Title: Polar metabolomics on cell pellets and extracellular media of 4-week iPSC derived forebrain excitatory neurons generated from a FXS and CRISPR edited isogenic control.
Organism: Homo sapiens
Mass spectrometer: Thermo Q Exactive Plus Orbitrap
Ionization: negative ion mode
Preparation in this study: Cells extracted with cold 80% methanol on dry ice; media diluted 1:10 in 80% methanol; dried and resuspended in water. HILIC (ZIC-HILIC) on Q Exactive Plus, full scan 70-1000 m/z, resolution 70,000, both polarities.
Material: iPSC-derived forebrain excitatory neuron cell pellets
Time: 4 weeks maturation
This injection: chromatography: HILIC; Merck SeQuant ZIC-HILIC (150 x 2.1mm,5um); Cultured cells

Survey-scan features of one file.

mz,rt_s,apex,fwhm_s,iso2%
632.101,540,1.4e5,7,-
163.024,540,1.1e5,25,-
130.061,540,8.0e4,16,-
654.084,540,7.7e4,10,-
133.013,541,3.8e5,9,-
409.043,541,1.6e5,20,-
203.067,541,1.2e5,26,-
361.018,541,1.1e5,13,-
302.534,541,9.1e4,17,-
370.055,541,8.0e4,12,-
113.047,541,6.5e4,22,-
503.129,542,6.8e4,15,-
258.039,543,3.3e5,17,-
192.022,544,2.5e5,25,-
273.038,544,2.3e5,20,-
168.990,544,1.0e5,22,-
74.992,544,1.0e5,22,-
351.048,544,9.7e4,10,-
373.030,544,9.3e4,9,-
260.089,544,8.4e4,14,-
322.045,544,8.2e4,16,-
171.040,545,8.8e4,22,-
217.989,545,8.5e4,13,-
136.990,545,7.2e4,27,-
329.988,545,5.8e4,7,-
185.111,545,5.4e4,35,-
187.062,547,1.1e5,9,-
229.083,547,1.1e5,16,-
133.040,547,9.6e4,19,-
308.006,547,9.2e4,8,-
385.063,547,8.3e4,9,-
172.957,547,8.1e4,25,-
160.024,547,6.7e4,29,-
161.993,547,6.3e4,13,-
141.066,547,5.2e4,20,-
233.078,547,1.2e5,30,-
403.073,547,5.4e4,10,-
98.023,548,4.7e5,20,-
131.035,548,3.8e5,7,-
136.051,548,3.8e5,9,-
107.024,548,2.4e5,7,-
175.062,548,2.1e5,7,-
108.019,548,2.0e5,7,-
149.046,548,1.8e5,6,-
189.078,548,1.7e5,7,-
198.078,548,1.5e5,13,-
93.008,548,1.5e5,7,-
172.062,548,1.4e5,12,-
138.066,548,1.4e5,7,-
111.019,548,1.4e5,25,-
177.077,548,1.3e5,9,-
303.013,548,1.3e5,7,-
144.056,548,1.2e5,13,-
173.046,548,1.2e5,7,-
146.035,548,1.1e5,9,-
119.024,548,1.1e5,9,-
114.018,548,1.1e5,16,-
116.024,548,1.1e5,7,-
146.071,548,1.1e5,20,-
201.078,548,1.0e5,7,-
150.030,548,1.0e5,7,-
190.073,548,1.0e5,7,-
164.046,548,9.5e4,7,-
108.056,548,9.5e4,10,-
213.089,548,9.1e4,7,-
134.071,548,9.0e4,14,-
123.019,548,8.7e4,17,-
164.082,548,8.5e4,6,-
210.078,548,8.1e4,17,-
138.030,548,8.0e4,19,-
120.019,548,7.9e4,10,-
196.062,548,7.8e4,6,-
174.066,548,7.5e4,7,-
166.061,548,7.4e4,19,-
140.045,548,7.3e4,14,-
178.061,548,6.7e4,10,-
200.094,548,6.0e4,10,-
161.082,548,6.0e4,7,-
119.060,548,6.0e4,14,-
188.057,548,5.8e4,9,-
252.924,548,5.7e4,7,-
259.971,550,2.3e5,12,-
393.049,550,1.2e5,11,-
297.956,550,1.1e5,8,-
411.059,550,1.1e5,8,-
427.054,550,9.2e4,18,-
400.990,550,6.4e4,9,-
275.125,551,2.7e5,16,-
167.996,551,2.6e5,16,-
281.031,551,2.2e5,16,-
388.066,551,1.7e5,6,-
288.997,551,1.3e5,7,-
307.008,551,1.2e5,12,-
395.064,551,9.7e4,7,-
102.026,551,7.0e4,42,-
290.100,551,6.6e4,13,-
330.953,551,6.5e4,7,-
140.005,551,6.2e4,10,-
357.948,551,1.6e5,11,-
347.040,553,1.0e5,12,-
399.047,553,9.0e4,9,-
140.016,553,7.5e4,14,-
298.998,553,7.3e4,10,-
377.922,553,6.5e4,11,-
96.959,554,1.3e5,7,-
335.966,554,1.0e5,13,-
439.086,554,5.3e4,16,-
103.002,555,1.6e5,25,-
229.012,555,9.6e4,16,-
194.038,557,1.6e5,29,-
672.940,557,6.5e4,13,-
219.978,558,1.8e5,22,-
133.008,558,1.2e5,9,-
433.943,558,9.7e4,16,-
131.070,558,6.3e4,43,-
196.894,558,6.2e4,13,-
457.889,559,1.4e5,16,-
291.013,559,1.2e5,22,-
176.926,560,8.8e4,7,-
176.071,560,8.0e4,43,-
96.976,561,2.2e5,6,-
118.950,561,1.1e5,29,-
97.973,561,1.1e5,23,-
266.088,561,8.7e4,16,-
96.955,561,7.6e4,6,-
96.937,563,2.0e5,10,-
208.097,563,7.4e4,49,-
139.006,563,6.1e4,19,-
96.982,563,5.5e4,7,-
531.920,563,1.0e5,14,-
488.878,564,1.7e5,16,-
133.063,564,1.3e5,16,-
298.859,564,1.1e5,15,-
151.075,564,5.3e4,42,-
84.008,566,3.1e5,56,-
136.050,566,2.5e5,6,-
261.109,566,1.8e5,18,-
398.886,566,1.6e5,14,-
610.800,566,1.5e5,15,7
108.019,566,1.2e5,7,-
280.036,566,7.2e4,25,-
140.976,566,6.7e4,17,-
397.890,566,5.3e4,11,-
316.869,566,1.4e5,14,-
80.962,567,3.1e5,17,-
72.992,567,1.6e5,23,-
78.954,567,8.9e4,10,-
586.855,567,8.2e4,12,-
78.980,567,7.7e4,11,-
82.945,567,7.1e4,46,-
166.050,567,5.8e4,12,-
510.861,567,5.4e4,23,-
136.039,567,5.4e4,6,-
113.023,568,3.2e5,95,-
133.008,568,2.9e5,7,-
133.017,568,2.8e5,14,-
71.012,568,2.5e5,48,-
179.047,568,2.0e5,7,-
96.938,568,1.4e5,6,-
78.961,568,1.2e5,16,-
97.028,568,1.1e5,19,-
133.005,568,7.4e4,10,-
480.983,568,6.8e4,13,-
330.880,568,5.5e4,29,-
474.813,568,5.2e4,24,-
314.906,570,5.1e5,32,-
98.973,570,5.0e5,10,-
152.995,570,4.2e5,22,-
93.008,570,2.7e5,9,-
194.936,570,1.8e5,20,-
423.162,570,1.5e5,21,-
176.927,570,1.4e5,10,-
436.828,570,1.3e5,24,-
412.870,570,1.1e5,27,-
230.991,570,1.0e5,14,-
108.044,570,8.8e4,48,-
308.058,570,7.1e4,26,-
274.141,570,7.0e4,14,-
135.017,571,4.4e5,19,-
96.959,571,4.0e5,11,-
125.023,571,3.6e5,17,-
325.185,571,3.2e5,36,-
277.033,571,3.0e5,13,-
96.976,571,2.0e5,10,-
275.022,571,1.7e5,9,-
294.928,571,7.7e4,20,-
285.019,571,5.5e4,10,-
437.177,572,6.6e4,18,-
121.028,573,3.9e5,20,-
80.964,573,3.8e5,74,-
225.061,573,2.9e5,13,-
412.883,573,2.5e5,27,-
141.018,573,2.3e5,13,-
238.977,573,2.1e5,13,-
199.001,573,1.9e5,20,-
339.200,573,1.6e5,30,-
297.153,573,1.5e5,39,-
136.032,573,1.5e5,7,-
135.055,573,1.3e5,10,-
223.056,573,1.2e5,14,-
